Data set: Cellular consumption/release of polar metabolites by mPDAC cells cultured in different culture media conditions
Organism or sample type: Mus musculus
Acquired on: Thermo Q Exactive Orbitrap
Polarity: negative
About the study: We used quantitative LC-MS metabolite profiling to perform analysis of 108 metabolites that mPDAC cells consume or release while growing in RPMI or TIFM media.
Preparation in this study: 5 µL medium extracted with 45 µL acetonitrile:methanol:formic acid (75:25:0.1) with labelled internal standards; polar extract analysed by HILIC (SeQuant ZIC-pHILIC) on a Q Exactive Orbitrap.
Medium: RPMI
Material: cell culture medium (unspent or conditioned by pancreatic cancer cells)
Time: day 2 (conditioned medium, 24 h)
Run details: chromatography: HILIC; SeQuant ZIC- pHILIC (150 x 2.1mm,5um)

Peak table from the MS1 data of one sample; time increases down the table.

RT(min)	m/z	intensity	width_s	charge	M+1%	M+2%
8.68	200.058	7.4e4	13	-	-	-
8.68	166.959	6.7e4	39	-	-	-
8.68	313.011	5.3e4	12	-	-	-
8.68	356.053	4.8e4	12	-	-	-
8.68	283.032	4.4e4	17	-	-	-
8.68	386.976	4.1e4	11	-	-	-
8.68	115.004	3.4e4	18	-	-	-
8.68	316.984	3.4e4	13	-	-	-
8.68	239.025	3.0e4	16	-	-	-
8.68	349.122	2.7e4	12	-	-	-
8.68	290.896	2.5e4	28	-	-	-
8.68	326.094	2.3e4	12	-	-	-
8.68	130.015	2.1e4	10	-	-	-
8.70	338.007	7.4e4	12	1	37	-
8.70	312.901	6.8e4	25	-	-	-
8.70	298.916	6.7e4	30	-	-	-
8.70	115.034	5.5e4	12	-	-	-
8.70	326.143	2.8e4	10	-	-	-
8.70	171.053	2.2e4	11	-	-	-
8.70	253.040	1.9e4	8	-	-	-
8.72	542.034	7.7e4	12	1	21	-
8.72	236.955	6.0e4	30	-	-	-
8.72	296.085	4.3e4	11	-	-	-
8.72	172.953	4.1e4	19	-	-	-
8.72	194.942	4.0e4	40	-	-	-
8.72	106.070	3.4e4	12	-	-	-
8.74	287.054	5.8e4	12	-	-	-
8.74	155.948	4.0e4	30	-	-	-
8.74	233.976	2.9e4	31	-	-	-
8.74	436.861	2.1e4	22	-	-	-
8.74	120.013	1.9e4	13	-	-	-
8.76	311.904	7.8e4	27	-	-	-
8.76	277.966	4.8e4	34	-	-	-
8.76	206.952	2.8e4	34	-	-	-
8.76	293.893	2.3e4	24	-	-	-
8.78	292.894	9.2e4	28	-	-	-
8.78	234.923	9.0e4	31	-	-	-
8.78	174.963	8.3e4	33	-	-	-
8.78	233.108	5.0e4	10	-	-	-
8.78	172.952	4.9e4	23	-	-	-
